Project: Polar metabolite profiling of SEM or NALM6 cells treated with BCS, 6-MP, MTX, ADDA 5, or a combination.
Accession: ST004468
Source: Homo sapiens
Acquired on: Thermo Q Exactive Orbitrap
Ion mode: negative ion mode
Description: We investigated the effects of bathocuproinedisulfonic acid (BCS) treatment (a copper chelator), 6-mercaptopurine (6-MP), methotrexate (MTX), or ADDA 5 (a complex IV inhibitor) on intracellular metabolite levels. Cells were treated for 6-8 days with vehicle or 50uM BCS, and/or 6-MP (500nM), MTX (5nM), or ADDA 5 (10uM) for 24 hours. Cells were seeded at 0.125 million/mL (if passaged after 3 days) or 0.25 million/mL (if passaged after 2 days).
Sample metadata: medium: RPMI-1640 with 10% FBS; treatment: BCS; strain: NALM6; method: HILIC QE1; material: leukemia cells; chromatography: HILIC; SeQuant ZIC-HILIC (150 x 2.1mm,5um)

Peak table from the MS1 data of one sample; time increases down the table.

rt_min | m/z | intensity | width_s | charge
2.80 | 266.013 | 1.5e6 | 5 | 1
2.80 | 222.982 | 1.3e6 | 5 | -
2.80 | 275.980 | 1.2e6 | 4 | -
2.80 | 291.957 | 1.1e6 | 4 | -
2.80 | 443.095 | 9.9e5 | 12 | 1
2.80 | 217.977 | 9.4e5 | 5 | -
2.80 | 219.041 | 8.1e5 | 8 | -
2.80 | 354.030 | 7.7e5 | 5 | -
2.80 | 462.901 | 7.6e5 | 5 | -
2.80 | 253.047 | 6.9e5 | 5 | -
2.80 | 260.994 | 5.6e5 | 5 | -
2.80 | 394.072 | 5.0e5 | 11 | -
2.80 | 307.990 | 4.6e5 | 7 | -
2.80 | 308.982 | 4.1e5 | 5 | -
2.80 | 384.964 | 4.1e5 | 8 | -
2.80 | 226.036 | 4.0e5 | 6 | -
2.86 | 128.035 | 4.8e6 | 25 | -
2.86 | 250.018 | 6.4e5 | 6 | -
2.88 | 111.009 | 1.8e6 | 22 | -
2.88 | 260.923 | 1.3e6 | 8 | -
2.88 | 83.025 | 1.2e6 | 62 | -
2.88 | 183.078 | 8.7e5 | 8 | -
2.88 | 89.025 | 8.3e5 | 29 | -
2.88 | 144.030 | 7.7e5 | 8 | -
2.88 | 184.979 | 7.5e5 | 14 | -
2.88 | 81.046 | 4.8e5 | 37 | -
2.91 | 229.959 | 6.2e6 | 3 | 1
2.91 | 259.985 | 6.1e6 | 3 | -
2.91 | 413.942 | 4.5e6 | 4 | -
2.91 | 367.971 | 4.3e6 | 3 | -
2.91 | 382.948 | 4.0e6 | 3 | -
2.91 | 289.954 | 3.9e6 | 3 | -
2.91 | 291.957 | 3.5e6 | 3 | -
2.91 | 378.988 | 3.0e6 | 3 | -
2.91 | 294.961 | 2.7e6 | 3 | -
2.91 | 442.933 | 2.2e6 | 3 | 1
2.91 | 392.987 | 2.2e6 | 3 | -
2.91 | 353.050 | 2.2e6 | 3 | 1
2.91 | 275.980 | 2.1e6 | 3 | -
2.91 | 380.056 | 1.7e6 | 6 | -
2.91 | 261.959 | 1.6e6 | 3 | -
2.91 | 322.980 | 1.5e6 | 3 | -
2.91 | 226.018 | 1.5e6 | 3 | -
2.91 | 237.052 | 1.5e6 | 6 | -
2.91 | 83.014 | 1.4e6 | 8 | -
2.91 | 441.079 | 1.4e6 | 3 | 1
2.91 | 230.947 | 1.3e6 | 8 | -
2.91 | 430.929 | 1.2e6 | 3 | 1
2.91 | 399.943 | 1.2e6 | 4 | -
2.91 | 255.063 | 1.1e6 | 4 | -
2.91 | 261.967 | 1.1e6 | 3 | -
2.91 | 321.985 | 1.0e6 | 4 | -
2.91 | 379.006 | 1.0e6 | 3 | -
2.91 | 293.176 | 1.0e6 | 3 | -
2.91 | 273.977 | 9.3e5 | 3 | -
2.91 | 302.967 | 8.9e5 | 3 | -
2.91 | 448.919 | 8.8e5 | 3 | -
2.91 | 368.965 | 7.5e5 | 3 | -
2.91 | 266.013 | 6.6e5 | 4 | -
2.91 | 197.996 | 6.4e5 | 8 | -
2.91 | 340.014 | 6.1e5 | 3 | -
2.91 | 126.020 | 6.0e5 | 46 | -
2.91 | 384.944 | 5.8e5 | 3 | -
2.91 | 182.046 | 5.7e5 | 6 | -
2.91 | 301.996 | 5.5e5 | 4 | -
2.91 | 370.036 | 5.4e5 | 3 | -
2.91 | 277.962 | 5.4e5 | 4 | -
2.91 | 216.933 | 5.3e5 | 6 | -
2.91 | 225.052 | 5.1e5 | 5 | -
2.91 | 492.877 | 4.8e5 | 5 | -
2.91 | 414.920 | 4.8e5 | 5 | -
2.91 | 84.009 | 4.7e5 | 14 | -
2.91 | 256.237 | 4.6e5 | 8 | -
2.91 | 384.964 | 4.3e5 | 4 | -
2.91 | 426.052 | 4.3e5 | 5 | -
2.91 | 185.961 | 4.2e5 | 6 | -
2.96 | 426.977 | 4.1e5 | 8 | -
2.96 | 121.030 | 2.4e6 | 8 | -
2.99 | 181.026 | 4.5e5 | 56 | -
3.02 | 291.957 | 6.2e6 | 3 | -
3.02 | 152.971 | 4.0e6 | 22 | -
3.02 | 154.981 | 4.0e6 | 24 | -
3.02 | 321.985 | 3.5e6 | 9 | 1
3.02 | 261.959 | 3.3e6 | 3 | -
3.02 | 430.927 | 3.3e6 | 3 | 1
3.02 | 255.063 | 3.1e6 | 3 | -
3.02 | 442.933 | 2.9e6 | 3 | -
3.02 | 154.015 | 2.8e6 | 29 | -
3.02 | 261.966 | 2.4e6 | 3 | -
3.02 | 255.233 | 2.3e6 | 3 | 1
3.02 | 380.057 | 2.1e6 | 5 | -
3.02 | 394.931 | 1.9e6 | 9 | -
3.02 | 492.933 | 1.9e6 | 11 | -
3.02 | 413.942 | 1.8e6 | 3 | -
3.02 | 237.052 | 1.7e6 | 3 | -
3.02 | 322.980 | 1.6e6 | 6 | 1
3.02 | 199.991 | 1.6e6 | 10 | -
3.02 | 340.014 | 1.6e6 | 8 | -
3.02 | 187.948 | 1.4e6 | 10 | -
3.02 | 226.018 | 1.3e6 | 4 | -
3.02 | 161.036 | 1.3e6 | 6 | -
3.02 | 287.997 | 1.3e6 | 3 | -
3.02 | 490.882 | 1.2e6 | 5 | -
3.02 | 283.265 | 1.1e6 | 4 | -
3.02 | 151.994 | 1.1e6 | 6 | -
3.02 | 468.018 | 1.1e6 | 6 | -
3.02 | 392.987 | 1.1e6 | 3 | -
3.02 | 364.062 | 1.1e6 | 8 | -
3.02 | 448.920 | 1.1e6 | 5 | -
3.02 | 293.177 | 1.1e6 | 6 | -
3.02 | 441.079 | 1.0e6 | 6 | -
3.02 | 353.049 | 1.0e6 | 4 | -
3.02 | 277.944 | 9.8e5 | 6 | -
3.02 | 266.013 | 9.7e5 | 4 | -
3.02 | 185.987 | 9.2e5 | 6 | -
3.02 | 399.943 | 9.0e5 | 4 | -
3.02 | 143.958 | 9.0e5 | 8 | -
3.02 | 231.975 | 8.4e5 | 4 | -
3.02 | 545.046 | 8.4e5 | 4 | -
3.02 | 233.972 | 8.4e5 | 5 | -
3.02 | 370.036 | 8.3e5 | 8 | -
3.02 | 200.986 | 8.0e5 | 6 | -
3.02 | 443.095 | 7.8e5 | 5 | -
3.02 | 108.995 | 6.9e5 | 6 | -
3.02 | 673.917 | 6.7e5 | 6 | -
3.02 | 140.035 | 6.5e5 | 5 | -
3.02 | 310.003 | 6.3e5 | 6 | -
3.02 | 414.920 | 6.2e5 | 6 | -
3.02 | 258.008 | 6.1e5 | 5 | -
3.02 | 251.068 | 6.0e5 | 5 | -
3.02 | 231.051 | 5.8e5 | 6 | -
3.02 | 272.050 | 5.8e5 | 4 | -
3.02 | 192.030 | 5.7e5 | 13 | -
3.02 | 422.998 | 5.6e5 | 5 | -
3.02 | 341.099 | 5.3e5 | 8 | -
3.02 | 291.009 | 5.3e5 | 8 | -
3.02 | 244.946 | 5.0e5 | 5 | -
3.02 | 261.949 | 4.8e5 | 6 | -
3.02 | 301.996 | 4.8e5 | 3 | -
3.02 | 278.014 | 4.4e5 | 4 | -
3.02 | 441.062 | 4.3e5 | 5 | -
3.03 | 490.954 | 3.4e6 | 5 | 1
3.04 | 151.964 | 3.2e6 | 16 | -
3.04 | 113.960 | 2.6e6 | 14 | -
3.04 | 168.966 | 1.4e6 | 6 | -
3.04 | 308.960 | 8.0e5 | 5 | -
3.04 | 243.990 | 5.1e5 | 6 | -
3.06 | 277.962 | 1.7e6 | 5 | -
3.06 | 229.977 | 1.3e6 | 6 | -
3.06 | 367.981 | 7.0e5 | 8 | -
3.06 | 394.923 | 6.0e5 | 6 | -
3.06 | 380.986 | 5.8e5 | 5 | -
3.06 | 493.936 | 4.6e5 | 4 | -
3.06 | 460.961 | 4.3e5 | 5 | -
3.07 | 108.975 | 3.1e6 | 10 | -
3.07 | 144.959 | 2.5e6 | 10 | -
3.07 | 92.014 | 2.4e6 | 6 | -
3.07 | 237.052 | 1.5e6 | 5 | -
3.07 | 124.987 | 1.4e6 | 10 | -
3.07 | 143.967 | 1.4e6 | 11 | -
3.07 | 92.998 | 1.3e6 | 6 | -
3.07 | 212.965 | 1.3e6 | 6 | -
3.07 | 116.964 | 1.2e6 | 10 | -
3.07 | 242.005 | 1.1e6 | 5 | -
3.07 | 111.990 | 8.7e5 | 8 | -
3.07 | 169.008 | 7.7e5 | 10 | -
3.07 | 258.012 | 7.7e5 | 4 | -
3.07 | 335.947 | 7.5e5 | 8 | -
3.07 | 277.990 | 5.2e5 | 3 | -
3.07 | 437.049 | 4.0e5 | 10 | -
3.10 | 167.989 | 6.9e6 | 14 | -
3.10 | 155.976 | 5.8e6 | 13 | -
3.10 | 153.007 | 5.3e6 | 16 | -
3.10 | 112.987 | 4.9e6 | 8 | -
3.10 | 141.955 | 2.7e6 | 10 | -
3.10 | 123.986 | 2.3e6 | 10 | -
3.10 | 123.994 | 2.1e6 | 10 | -
3.10 | 111.986 | 1.9e6 | 6 | -
3.10 | 120.999 | 1.7e6 | 13 | -
3.10 | 98.743 | 1.6e6 | 10 | -
3.10 | 84.975 | 1.5e6 | 6 | -
3.10 | 199.948 | 1.5e6 | 10 | -
3.10 | 137.007 | 1.4e6 | 6 | -
3.10 | 351.012 | 1.4e6 | 3 | -
3.10 | 183.078 | 1.4e6 | 5 | -
3.10 | 109.983 | 1.2e6 | 6 | -
3.10 | 139.981 | 1.2e6 | 8 | -
3.10 | 139.964 | 1.1e6 | 10 | -
3.10 | 206.990 | 1.1e6 | 8 | -
3.10 | 140.989 | 1.0e6 | 10 | -
3.10 | 137.978 | 9.9e5 | 8 | -
3.10 | 155.963 | 9.3e5 | 13 | -
3.10 | 321.002 | 8.7e5 | 3 | -
3.10 | 275.014 | 7.8e5 | 13 | -
3.10 | 205.974 | 7.3e5 | 5 | -
3.10 | 242.176 | 6.7e5 | 6 | -
3.10 | 109.987 | 6.6e5 | 10 | -
3.11 | 333.043 | 1.8e6 | 8 | -
3.12 | 641.945 | 4.4e6 | 5 | 1
3.12 | 230.982 | 3.9e6 | 5 | -
